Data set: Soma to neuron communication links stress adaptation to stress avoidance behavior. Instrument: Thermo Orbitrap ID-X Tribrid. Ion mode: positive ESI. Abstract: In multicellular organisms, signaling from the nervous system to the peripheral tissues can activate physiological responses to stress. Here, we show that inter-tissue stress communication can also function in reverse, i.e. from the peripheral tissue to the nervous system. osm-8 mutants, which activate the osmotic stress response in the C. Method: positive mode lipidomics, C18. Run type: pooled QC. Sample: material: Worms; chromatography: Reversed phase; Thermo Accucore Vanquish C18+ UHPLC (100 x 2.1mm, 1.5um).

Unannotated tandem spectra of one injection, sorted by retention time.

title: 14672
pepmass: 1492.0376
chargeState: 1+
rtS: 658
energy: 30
mz_array: [184.074, 187.162, 327.287, 599.505, 600.504, 611.504, 612.500, 880.107]
intensity_array: [100, 27, 29, 96, 38, 51, 36, 32]

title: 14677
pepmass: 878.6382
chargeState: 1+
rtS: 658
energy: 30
mz_array: [184.073, 820.586]
intensity_array: [100, 5]

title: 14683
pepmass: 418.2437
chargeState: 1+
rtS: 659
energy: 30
mz_array: [50.303, 66.328, 93.044, 108.771, 149.749]
intensity_array: [89, 98, 85, 100, 94]

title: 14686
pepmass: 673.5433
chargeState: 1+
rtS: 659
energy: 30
mz_array: [84.933, 88.112, 95.971, 544.205]
intensity_array: [4, 100, 4, 4]

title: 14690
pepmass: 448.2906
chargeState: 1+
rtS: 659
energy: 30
mz_array: [66.895, 88.112, 217.115, 380.782]
intensity_array: [67, 100, 68, 82]

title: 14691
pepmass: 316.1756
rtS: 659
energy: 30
mz_array: [61.947, 87.888, 232.112, 243.237]
intensity_array: [83, 100, 97, 88]

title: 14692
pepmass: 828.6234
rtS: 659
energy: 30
mz_array: [105.055, 146.982, 184.074, 418.099]
intensity_array: [10, 11, 100, 11]

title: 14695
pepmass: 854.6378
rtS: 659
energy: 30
mz_array: [184.073, 210.444, 269.189]
intensity_array: [100, 13, 12]

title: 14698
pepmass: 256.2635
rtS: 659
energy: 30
mz_array: [63.787, 71.052, 100.814, 182.971, 256.264]
intensity_array: [25, 29, 30, 28, 100]

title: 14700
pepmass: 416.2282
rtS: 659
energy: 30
mz_array: [60.840, 104.789, 115.038, 142.953, 320.300]
intensity_array: [78, 85, 76, 88, 100]

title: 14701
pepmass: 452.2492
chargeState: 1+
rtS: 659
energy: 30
mz_array: [51.424, 56.702, 74.150, 74.348, 74.603, 75.150, 78.966]
intensity_array: [96, 100, 93, 83, 80, 79, 85]

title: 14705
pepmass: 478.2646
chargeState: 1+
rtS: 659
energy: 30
mz_array: [88.112, 108.899, 297.889, 390.788]
intensity_array: [100, 57, 60, 62]

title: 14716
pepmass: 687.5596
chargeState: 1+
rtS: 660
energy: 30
mz_array: [84.993, 102.128, 269.870, 326.775]
intensity_array: [10, 100, 9, 9]

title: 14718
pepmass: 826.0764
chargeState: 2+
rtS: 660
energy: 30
mz_array: [184.073, 185.076, 186.079, 274.297, 524.312, 647.502, 659.510, 771.518, 784.504, 808.581, 830.566]
intensity_array: [100, 14, 11, 4, 4, 7, 10, 4, 5, 5, 6]

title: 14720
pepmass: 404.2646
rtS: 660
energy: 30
mz_array: [56.663, 66.726, 71.825, 83.809, 83.846, 98.290, 123.691, 134.423, 322.177, 387.046]
intensity_array: [80, 75, 80, 77, 78, 83, 68, 78, 100, 87]

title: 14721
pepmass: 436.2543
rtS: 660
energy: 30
mz_array: [58.915, 158.126, 223.064, 259.777]
intensity_array: [97, 100, 85, 82]

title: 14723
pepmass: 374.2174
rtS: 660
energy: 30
mz_array: [78.638, 79.576, 86.222, 91.577, 146.401]
intensity_array: [88, 97, 82, 83, 100]

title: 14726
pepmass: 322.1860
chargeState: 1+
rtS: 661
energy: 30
mz_array: [67.015, 83.015, 195.954, 210.017, 263.205]
intensity_array: [81, 84, 100, 98, 91]

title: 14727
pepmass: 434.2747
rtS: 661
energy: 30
mz_array: [86.889, 136.041, 213.887, 310.136]
intensity_array: [82, 75, 83, 100]

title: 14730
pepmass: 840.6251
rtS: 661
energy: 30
mz_array: [184.074, 358.106, 380.024, 434.532, 435.491, 524.316, 602.031]
intensity_array: [100, 25, 26, 28, 26, 29, 28]

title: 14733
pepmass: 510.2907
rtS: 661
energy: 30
mz_array: [75.198, 444.389, 486.806]
intensity_array: [93, 100, 95]

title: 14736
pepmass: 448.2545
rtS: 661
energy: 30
mz_array: [62.188, 77.857, 80.038, 99.523, 308.928, 313.128]
intensity_array: [100, 84, 100, 98, 90, 93]

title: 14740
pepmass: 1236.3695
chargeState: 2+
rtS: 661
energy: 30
mz_array: [184.073, 185.078, 217.932, 264.242, 430.720, 524.312, 526.325, 647.496, 659.501, 660.507, 783.517, 820.571, 842.571, 843.567, 1236.372]
intensity_array: [100, 6, 5, 6, 5, 7, 8, 8, 13, 9, 7, 7, 15, 12, 7]

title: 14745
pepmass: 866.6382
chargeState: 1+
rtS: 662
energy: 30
mz_array: [184.073, 435.255, 808.590]
intensity_array: [100, 3, 6]

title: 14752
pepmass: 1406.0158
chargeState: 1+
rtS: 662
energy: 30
mz_array: [184.074, 486.892, 525.622, 958.328]
intensity_array: [100, 49, 43, 38]

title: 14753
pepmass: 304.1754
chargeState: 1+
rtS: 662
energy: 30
mz_array: [50.170, 60.701, 159.853, 301.977]
intensity_array: [100, 86, 83, 99]

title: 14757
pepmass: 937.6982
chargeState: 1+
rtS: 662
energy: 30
mz_array: [125.000, 159.880, 184.073, 293.178, 300.017, 301.014, 302.008, 518.362, 524.316, 525.313, 820.590]
intensity_array: [4, 3, 100, 3, 7, 7, 4, 8, 10, 6, 8]

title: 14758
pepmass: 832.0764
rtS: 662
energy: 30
mz_array: [94.981, 125.000, 146.982, 184.073, 185.076, 339.293, 518.362, 524.315, 647.502, 648.504, 648.638, 649.509, 659.503, 660.506, 772.494, 783.494]
intensity_array: [4, 3, 50, 100, 7, 5, 5, 11, 6, 60, 4, 14, 24, 7, 17, 7]

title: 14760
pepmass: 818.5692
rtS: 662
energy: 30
mz_array: [86.096, 146.981, 184.073, 430.505, 613.520, 635.501, 759.505, 767.721, 818.567]
intensity_array: [23, 79, 100, 11, 20, 73, 21, 13, 22]

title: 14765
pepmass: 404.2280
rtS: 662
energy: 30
mz_array: [65.942, 173.159, 200.043]
intensity_array: [95, 100, 90]

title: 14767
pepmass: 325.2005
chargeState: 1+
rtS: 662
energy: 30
mz_array: [61.242, 93.637, 99.307, 131.839, 158.719]
intensity_array: [100, 97, 96, 95, 100]

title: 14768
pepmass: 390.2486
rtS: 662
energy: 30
mz_array: [97.064, 102.774, 149.023, 166.691, 242.505, 337.581, 366.003]
intensity_array: [16, 17, 100, 16, 23, 17, 17]

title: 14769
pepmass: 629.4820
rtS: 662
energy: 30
mz_array: [96.263, 112.190, 118.804, 301.510, 304.329, 328.591]
intensity_array: [78, 87, 75, 84, 100, 80]

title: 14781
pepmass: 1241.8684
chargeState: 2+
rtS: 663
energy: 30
mz_array: [184.073, 185.077, 198.088, 227.861, 489.474, 518.359, 524.314, 525.315, 637.524, 659.502, 660.506, 783.487, 784.493, 820.592, 821.592, 842.572, 843.575, 1292.290]
intensity_array: [100, 4, 5, 3, 3, 8, 14, 4, 5, 35, 14, 19, 9, 14, 7, 25, 13, 4]

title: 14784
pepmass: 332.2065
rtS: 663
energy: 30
mz_array: [50.291, 54.612, 87.719, 109.510, 113.895, 320.401]
intensity_array: [81, 87, 80, 100, 88, 93]

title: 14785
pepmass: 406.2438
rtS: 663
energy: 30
mz_array: [60.775, 104.513, 130.687, 182.736, 183.355, 363.334]
intensity_array: [100, 73, 74, 80, 76, 73]

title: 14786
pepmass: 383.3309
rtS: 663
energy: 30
mz_array: [231.988, 236.998, 259.065, 383.330]
intensity_array: [32, 25, 29, 100]

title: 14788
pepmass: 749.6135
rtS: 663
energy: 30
mz_array: [102.356, 128.011, 135.978, 184.073]
intensity_array: [9, 10, 11, 100]

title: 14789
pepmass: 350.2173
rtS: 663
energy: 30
mz_array: [75.308, 76.718, 86.857, 140.471, 238.274, 260.035]
intensity_array: [84, 100, 91, 100, 91, 89]

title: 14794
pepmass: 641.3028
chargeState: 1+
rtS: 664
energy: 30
mz_array: [134.524, 263.723]
intensity_array: [89, 100]

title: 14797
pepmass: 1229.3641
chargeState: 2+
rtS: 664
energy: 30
mz_array: [184.073, 217.615, 238.596, 254.742, 370.876, 376.235, 1113.105]
intensity_array: [100, 19, 23, 21, 19, 22, 20]

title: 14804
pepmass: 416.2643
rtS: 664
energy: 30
mz_array: [50.708, 54.757, 87.637, 120.644]
intensity_array: [100, 87, 98, 83]

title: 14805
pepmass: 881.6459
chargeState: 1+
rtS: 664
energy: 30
mz_array: [92.030, 113.107, 184.055, 184.073, 185.077, 309.286, 502.970, 563.649, 761.756]
intensity_array: [20, 22, 21, 100, 28, 21, 19, 20, 22]

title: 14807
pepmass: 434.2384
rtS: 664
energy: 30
mz_array: [59.995, 80.966, 175.163, 380.738]
intensity_array: [91, 88, 100, 94]

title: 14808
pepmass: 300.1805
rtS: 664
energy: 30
mz_array: [68.804, 77.053, 79.198, 134.362, 144.032]
intensity_array: [91, 95, 93, 100, 96]

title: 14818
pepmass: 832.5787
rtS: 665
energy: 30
mz_array: [125.000, 146.982, 184.073, 185.077, 524.316, 525.320, 649.507, 659.501, 660.506, 783.496, 784.496]
intensity_array: [4, 17, 100, 7, 11, 4, 8, 12, 15, 5, 4]

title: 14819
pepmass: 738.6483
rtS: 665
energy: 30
mz_array: [95.818, 184.073, 422.223]
intensity_array: [4, 100, 4]

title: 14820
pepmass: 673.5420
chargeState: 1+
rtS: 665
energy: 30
mz_array: [88.112, 178.781, 333.059, 597.960]
intensity_array: [100, 37, 48, 43]

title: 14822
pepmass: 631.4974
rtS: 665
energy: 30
mz_array: [85.076, 103.868, 153.096, 171.002, 186.185, 258.312, 285.970, 293.102, 319.313, 320.738, 353.091, 395.920, 410.810, 428.230, 512.178, 525.456, 536.718, 538.429]
intensity_array: [84, 100, 87, 85, 94, 83, 85, 83, 87, 85, 87, 89, 96, 94, 84, 83, 82, 94]

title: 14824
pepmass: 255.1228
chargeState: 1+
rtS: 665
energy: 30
mz_array: [54.936, 55.018, 68.932, 69.913, 77.898, 103.984, 115.958, 125.075, 155.920, 163.145, 172.820, 180.968, 193.116, 209.948, 218.831, 228.827, 231.206, 237.185]
intensity_array: [83, 89, 91, 91, 84, 93, 81, 87, 83, 96, 95, 89, 91, 90, 93, 98, 100, 89]

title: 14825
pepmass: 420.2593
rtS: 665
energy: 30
mz_array: [58.886, 95.325, 150.875, 275.040]
intensity_array: [86, 100, 84, 98]

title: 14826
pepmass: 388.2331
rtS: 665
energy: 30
mz_array: [51.956, 88.112, 95.346, 228.875]
intensity_array: [85, 96, 100, 85]

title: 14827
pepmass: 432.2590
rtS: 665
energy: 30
mz_array: [62.139, 81.769]
intensity_array: [100, 88]

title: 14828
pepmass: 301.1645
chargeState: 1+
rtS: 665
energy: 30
mz_array: [50.844, 87.583, 139.322, 141.606, 144.055]
intensity_array: [90, 92, 93, 82, 100]

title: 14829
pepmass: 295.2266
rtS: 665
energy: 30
mz_array: [51.241, 58.699, 59.868, 59.957, 75.169, 75.975, 79.616, 83.041, 217.686]
intensity_array: [76, 100, 73, 80, 76, 91, 96, 97, 83]

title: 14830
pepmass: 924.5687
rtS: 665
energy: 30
mz_array: [121.831, 146.982, 184.074, 233.859, 412.950, 463.933, 536.720, 659.496, 732.096, 783.494, 842.564]
intensity_array: [15, 39, 27, 15, 15, 17, 15, 100, 21, 50, 31]

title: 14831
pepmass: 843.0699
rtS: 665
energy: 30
mz_array: [146.982, 353.305, 487.221, 637.520, 638.523, 659.501, 660.505, 783.493, 784.497]
intensity_array: [65, 7, 5, 9, 4, 100, 47, 28, 16]

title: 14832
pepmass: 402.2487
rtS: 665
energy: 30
mz_array: [71.801, 75.934, 99.694, 259.407, 310.349, 317.015]
intensity_array: [89, 95, 93, 87, 100, 88]

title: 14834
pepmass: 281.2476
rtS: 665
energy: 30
mz_array: [50.985, 102.851, 150.816, 153.164]
intensity_array: [100, 64, 66, 69]

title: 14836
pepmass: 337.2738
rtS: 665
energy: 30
mz_array: [55.784, 73.240, 85.805, 114.269, 168.035]
intensity_array: [94, 100, 94, 98, 99]
